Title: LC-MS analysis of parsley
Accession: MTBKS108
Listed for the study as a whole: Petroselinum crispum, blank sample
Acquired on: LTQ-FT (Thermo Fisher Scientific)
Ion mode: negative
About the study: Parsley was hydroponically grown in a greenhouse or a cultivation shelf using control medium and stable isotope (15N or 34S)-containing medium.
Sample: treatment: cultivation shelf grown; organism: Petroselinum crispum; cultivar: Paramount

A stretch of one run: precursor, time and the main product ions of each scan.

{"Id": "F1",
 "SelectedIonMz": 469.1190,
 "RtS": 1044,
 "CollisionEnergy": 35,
 "msms": [[425.0443, 480], [422.9915, 70], [399.2012, 65], [397.1731, 88], [383.1012, 999], [381.1934, 50], [358.0484, 93], [353.2976, 53], [341.4232, 118], [339.9594, 254], [335.0828, 172]]}

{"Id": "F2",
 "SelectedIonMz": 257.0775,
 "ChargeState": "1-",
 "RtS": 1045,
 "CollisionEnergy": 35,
 "msms": [[127.9289, 999]]}

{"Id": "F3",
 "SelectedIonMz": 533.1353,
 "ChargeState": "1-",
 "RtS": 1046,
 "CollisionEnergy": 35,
 "msms": [[515.4382, 999], [489.2532, 739], [473.3195, 252], [445.2709, 245], [444.2819, 272], [434.8853, 532], [417.0338, 425], [399.3079, 307], [345.0549, 324], [310.8253, 744], [273.1724, 452], [251.1755, 509], [190.8567, 747]]}

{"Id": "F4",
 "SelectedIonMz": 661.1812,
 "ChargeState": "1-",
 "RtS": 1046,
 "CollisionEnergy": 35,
 "msms": [[643.2084, 494], [629.2791, 999], [619.2526, 263], [610.9954, 42], [601.4172, 181], [585.2430, 449], [569.1776, 68], [567.1161, 277], [543.2795, 45], [513.1013, 200], [495.2754, 113], [494.2361, 90], [471.2289, 975], [463.2224, 43], [453.1479, 78], [381.2300, 67], [207.0028, 47]]}

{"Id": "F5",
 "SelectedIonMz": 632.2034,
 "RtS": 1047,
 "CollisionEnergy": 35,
 "msms": [[503.3527, 999], [502.7348, 112]]}

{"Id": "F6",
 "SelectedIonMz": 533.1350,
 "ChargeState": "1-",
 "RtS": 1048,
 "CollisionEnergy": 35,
 "msms": [[469.2170, 348], [467.1328, 672], [444.6986, 375], [343.2511, 999], [191.0584, 593]]}

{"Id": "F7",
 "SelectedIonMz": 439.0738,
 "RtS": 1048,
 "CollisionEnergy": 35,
 "msms": [[311.1617, 97], [310.0164, 999]]}

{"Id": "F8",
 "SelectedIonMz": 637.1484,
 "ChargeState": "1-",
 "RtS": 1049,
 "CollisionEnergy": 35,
 "msms": [[548.3941, 163], [508.3659, 378], [503.9482, 128], [492.1580, 48], [469.9847, 73], [446.1855, 64], [296.0248, 999], [295.0954, 797]]}

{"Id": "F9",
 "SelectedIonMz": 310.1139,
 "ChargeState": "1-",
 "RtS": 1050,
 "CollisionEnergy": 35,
 "msms": [[266.0561, 58], [183.9563, 57], [127.9643, 999]]}

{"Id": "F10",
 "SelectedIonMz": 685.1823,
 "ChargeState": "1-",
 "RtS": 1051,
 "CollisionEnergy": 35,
 "msms": [[667.1573, 999], [625.2433, 445], [581.2740, 226], [539.1473, 92], [521.2180, 226], [363.2225, 73], [345.1765, 44], [343.0932, 62], [303.1194, 40]]}

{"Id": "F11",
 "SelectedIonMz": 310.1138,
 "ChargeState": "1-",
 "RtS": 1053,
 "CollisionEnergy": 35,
 "msms": [[266.0316, 71], [184.0416, 75], [127.9013, 999]]}

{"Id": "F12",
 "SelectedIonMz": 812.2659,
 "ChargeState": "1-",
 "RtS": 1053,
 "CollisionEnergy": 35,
 "msms": [[739.5888, 258], [683.3121, 513], [469.9238, 999]]}

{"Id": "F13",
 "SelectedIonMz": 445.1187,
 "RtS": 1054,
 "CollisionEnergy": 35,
 "msms": [[427.0334, 780], [408.9724, 45], [403.1966, 121], [399.3342, 128], [383.0649, 77], [381.2994, 72], [355.0636, 130], [349.2162, 167], [341.1066, 235], [338.7593, 47], [316.1175, 999], [315.2593, 222], [299.3105, 182], [263.1853, 76], [236.9975, 158], [190.8740, 43], [167.9644, 42], [153.8633, 67], [133.0924, 44]]}

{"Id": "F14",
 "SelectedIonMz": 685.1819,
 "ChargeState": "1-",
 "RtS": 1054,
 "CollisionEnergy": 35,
 "msms": [[667.2963, 999], [625.1971, 355], [581.3801, 101], [539.2109, 57], [521.1668, 274], [345.0792, 42], [321.1117, 43], [303.0231, 41]]}

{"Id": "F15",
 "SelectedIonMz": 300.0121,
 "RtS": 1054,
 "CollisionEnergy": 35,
 "msms": [[133.0212, 999], [114.9958, 58]]}

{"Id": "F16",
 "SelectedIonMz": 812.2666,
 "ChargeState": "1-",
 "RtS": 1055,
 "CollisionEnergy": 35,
 "msms": [[777.6830, 125], [751.4579, 318], [713.8250, 674], [683.2622, 999], [469.0544, 442], [413.1683, 157]]}

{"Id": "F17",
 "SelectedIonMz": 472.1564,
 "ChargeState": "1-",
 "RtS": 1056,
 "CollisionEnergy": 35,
 "msms": [[426.1414, 56], [343.2147, 999], [342.2404, 808], [341.0949, 525]]}

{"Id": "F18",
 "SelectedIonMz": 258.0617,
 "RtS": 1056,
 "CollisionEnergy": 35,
 "msms": [[240.0991, 127], [212.0867, 393], [129.0390, 813], [128.0094, 999]]}

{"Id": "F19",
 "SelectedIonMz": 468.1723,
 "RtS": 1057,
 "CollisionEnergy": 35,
 "msms": [[448.1378, 88], [424.0006, 156], [422.1334, 58], [370.7347, 54], [358.0546, 140], [339.1792, 999], [337.9883, 118], [322.0756, 156], [321.0220, 92], [317.0245, 144], [301.2214, 350], [294.0069, 122], [284.0762, 212], [281.0421, 152], [267.7607, 56], [141.1834, 77]]}

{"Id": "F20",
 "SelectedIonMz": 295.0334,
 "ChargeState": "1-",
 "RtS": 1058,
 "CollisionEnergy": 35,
 "msms": [[127.9567, 999]]}

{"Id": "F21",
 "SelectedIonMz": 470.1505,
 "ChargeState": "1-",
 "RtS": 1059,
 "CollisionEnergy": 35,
 "msms": [[343.1306, 492], [342.1730, 999], [341.1552, 468]]}

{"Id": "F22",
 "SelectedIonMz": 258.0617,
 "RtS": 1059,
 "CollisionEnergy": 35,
 "msms": [[240.0122, 96], [211.8713, 297], [167.8416, 43], [129.0082, 856], [127.9928, 999]]}

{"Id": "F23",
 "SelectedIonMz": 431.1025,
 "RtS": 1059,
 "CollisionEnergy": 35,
 "msms": [[413.0211, 262], [411.1439, 690], [395.3552, 95], [389.9098, 78], [387.1784, 78], [386.2995, 83], [384.9934, 181], [345.0946, 251], [341.1145, 452], [339.1894, 68], [328.1600, 110], [326.6978, 68], [315.0228, 104], [302.0576, 999], [301.2173, 894], [297.1406, 178], [295.3629, 112], [282.3337, 269], [281.0662, 411], [278.9696, 127], [264.1318, 160], [198.9711, 80], [179.0991, 62], [155.0587, 46], [133.1629, 265]]}

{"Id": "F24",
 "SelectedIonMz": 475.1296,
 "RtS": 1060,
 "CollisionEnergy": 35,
 "msms": [[457.1629, 488], [456.2704, 999], [430.4816, 544], [413.2091, 372], [387.2726, 93], [370.9685, 461], [346.1514, 829], [345.2059, 171], [343.0830, 252], [341.1274, 82], [339.2726, 148], [328.9316, 108], [328.1021, 693], [325.0046, 52], [311.1890, 275], [288.8375, 94], [271.2389, 87], [213.0485, 166], [190.9793, 106]]}

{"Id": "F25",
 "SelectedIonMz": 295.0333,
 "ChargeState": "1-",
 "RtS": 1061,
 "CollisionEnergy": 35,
 "msms": [[128.0190, 999]]}

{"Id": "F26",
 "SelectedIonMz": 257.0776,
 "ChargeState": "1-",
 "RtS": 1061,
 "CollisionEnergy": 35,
 "msms": [[240.0751, 54], [212.0137, 124], [128.9925, 922], [127.9568, 999]]}

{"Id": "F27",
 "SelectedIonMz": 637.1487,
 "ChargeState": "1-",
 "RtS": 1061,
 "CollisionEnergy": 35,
 "msms": [[507.3672, 69], [295.0525, 999]]}

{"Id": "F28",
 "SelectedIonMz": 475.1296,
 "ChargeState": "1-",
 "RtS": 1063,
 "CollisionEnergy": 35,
 "msms": [[458.1951, 48], [457.2259, 999], [455.0005, 300], [431.2325, 268], [385.2514, 490], [373.3090, 87], [369.9096, 109], [362.3503, 70], [346.3450, 577], [343.9947, 312], [333.0870, 91], [329.0315, 318], [328.2911, 50], [307.7090, 236], [132.9947, 742]]}

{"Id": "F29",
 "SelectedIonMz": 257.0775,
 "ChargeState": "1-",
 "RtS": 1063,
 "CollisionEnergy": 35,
 "msms": [[240.0765, 60], [212.0282, 103], [128.9469, 906], [127.9432, 999]]}

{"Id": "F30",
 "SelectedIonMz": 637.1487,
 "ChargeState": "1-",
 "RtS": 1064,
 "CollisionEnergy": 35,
 "msms": [[591.1212, 59], [507.4559, 50], [409.1527, 52], [295.0182, 999]]}

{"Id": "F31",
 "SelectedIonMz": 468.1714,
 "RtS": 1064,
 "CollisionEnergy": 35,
 "msms": [[450.1002, 93], [425.1755, 127], [424.2529, 89], [422.0843, 222], [390.2166, 136], [384.3410, 151], [380.0777, 74], [363.8868, 72], [347.9365, 72], [339.3160, 999], [333.9327, 57], [321.7503, 69], [321.1259, 218], [241.0394, 106], [237.1641, 174], [195.2419, 51], [157.1139, 58]]}

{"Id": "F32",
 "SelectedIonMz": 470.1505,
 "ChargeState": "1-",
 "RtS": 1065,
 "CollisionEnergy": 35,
 "msms": [[341.1191, 999]]}

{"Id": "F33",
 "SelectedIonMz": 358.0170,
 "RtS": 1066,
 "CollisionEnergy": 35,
 "msms": [[312.1350, 186], [191.0430, 999]]}

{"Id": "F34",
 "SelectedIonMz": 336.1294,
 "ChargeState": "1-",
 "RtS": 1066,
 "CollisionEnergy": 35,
 "msms": [[318.0554, 116], [290.1081, 241], [260.2823, 76], [250.1236, 58], [243.9933, 91], [127.9282, 999]]}

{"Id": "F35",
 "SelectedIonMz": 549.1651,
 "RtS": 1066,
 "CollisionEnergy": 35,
 "msms": [[512.8935, 123], [503.2953, 999], [465.1468, 59], [461.0209, 102], [434.1464, 224], [420.1652, 292], [417.0341, 124], [381.9686, 294], [357.0841, 70], [323.0945, 219], [207.1271, 202], [191.9245, 108]]}

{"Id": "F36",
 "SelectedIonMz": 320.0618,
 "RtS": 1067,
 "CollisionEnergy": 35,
 "msms": [[302.0045, 999], [276.0585, 95], [254.2911, 44], [190.9493, 55], [173.0129, 165]]}

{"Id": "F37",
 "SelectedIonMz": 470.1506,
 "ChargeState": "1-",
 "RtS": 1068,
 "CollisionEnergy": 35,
 "msms": [[341.1725, 999]]}

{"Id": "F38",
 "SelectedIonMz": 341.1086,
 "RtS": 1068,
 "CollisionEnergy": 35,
 "msms": [[297.1494, 43], [295.1264, 896], [212.0555, 42], [179.0019, 999], [161.0456, 194], [143.0556, 136], [130.9057, 69], [118.9863, 86], [112.8919, 194], [100.9403, 73]]}

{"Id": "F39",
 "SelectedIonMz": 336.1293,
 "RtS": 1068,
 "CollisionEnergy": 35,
 "msms": [[320.1978, 46], [319.1668, 41], [290.0897, 284], [244.0060, 194], [206.8452, 103], [195.8275, 65], [127.9976, 999]]}

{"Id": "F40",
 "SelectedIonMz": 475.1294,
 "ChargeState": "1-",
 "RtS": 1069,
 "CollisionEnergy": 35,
 "msms": [[458.0035, 999], [431.9283, 162], [430.2060, 277], [414.1239, 74], [391.9223, 42], [389.2753, 352], [378.3290, 297], [360.2184, 124], [348.2388, 80], [347.0685, 351], [346.1587, 84], [342.1544, 195], [335.0652, 275], [329.2898, 167], [309.3200, 151], [295.2742, 70], [273.2111, 150], [272.1181, 63], [190.9767, 43]]}

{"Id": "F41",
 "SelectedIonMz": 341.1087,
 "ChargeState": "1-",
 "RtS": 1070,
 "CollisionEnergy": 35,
 "msms": [[297.0241, 52], [295.1591, 770], [178.9648, 999], [160.9780, 181], [142.9354, 234], [130.9082, 61], [119.0006, 129], [113.0222, 179], [101.0305, 43]]}

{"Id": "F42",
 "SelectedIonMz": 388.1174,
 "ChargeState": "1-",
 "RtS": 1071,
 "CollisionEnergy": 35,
 "msms": [[342.2556, 999], [341.1767, 93]]}

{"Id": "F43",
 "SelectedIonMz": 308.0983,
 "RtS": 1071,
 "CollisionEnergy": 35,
 "msms": [[127.9308, 999]]}

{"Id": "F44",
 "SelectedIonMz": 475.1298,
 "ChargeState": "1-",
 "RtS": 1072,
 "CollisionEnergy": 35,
 "msms": [[458.9862, 49], [457.9536, 999], [446.2697, 273], [432.0354, 506], [430.3182, 61], [413.8813, 298], [389.1189, 467], [387.7917, 174], [371.0788, 102], [347.1443, 177], [341.7201, 213], [329.9997, 82], [315.3547, 68], [304.0483, 82]]}

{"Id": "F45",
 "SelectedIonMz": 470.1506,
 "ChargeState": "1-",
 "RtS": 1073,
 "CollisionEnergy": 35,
 "msms": [[342.2292, 113], [341.1192, 999]]}

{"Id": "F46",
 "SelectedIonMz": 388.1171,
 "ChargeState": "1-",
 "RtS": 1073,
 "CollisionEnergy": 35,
 "msms": [[342.1608, 999]]}

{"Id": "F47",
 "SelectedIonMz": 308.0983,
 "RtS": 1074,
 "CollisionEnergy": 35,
 "msms": [[289.9855, 51], [128.0225, 999]]}

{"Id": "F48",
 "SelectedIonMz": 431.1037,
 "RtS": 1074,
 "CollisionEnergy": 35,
 "msms": [[413.3392, 96], [411.1445, 549], [387.1453, 212], [384.9078, 417], [371.1857, 125], [369.2986, 51], [367.1420, 187], [347.2964, 86], [343.1005, 115], [341.2100, 999], [327.0665, 69], [320.9849, 134], [319.3036, 204], [305.0686, 92], [302.3565, 87], [301.1589, 850], [285.0894, 122], [282.2961, 208], [280.9142, 146], [279.1443, 98], [264.1252, 190], [263.2065, 118], [239.1393, 210], [227.0833, 44], [128.9675, 72]]}

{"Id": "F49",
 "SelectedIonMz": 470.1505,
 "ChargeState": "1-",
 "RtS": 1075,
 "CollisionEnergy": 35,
 "msms": [[342.1267, 114], [341.1540, 999]]}

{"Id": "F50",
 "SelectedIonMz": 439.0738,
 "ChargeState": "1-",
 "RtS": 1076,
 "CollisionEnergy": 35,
 "msms": [[311.0376, 999], [309.9845, 54]]}

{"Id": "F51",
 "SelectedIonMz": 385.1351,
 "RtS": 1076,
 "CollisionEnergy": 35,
 "msms": [[339.2142, 999]]}
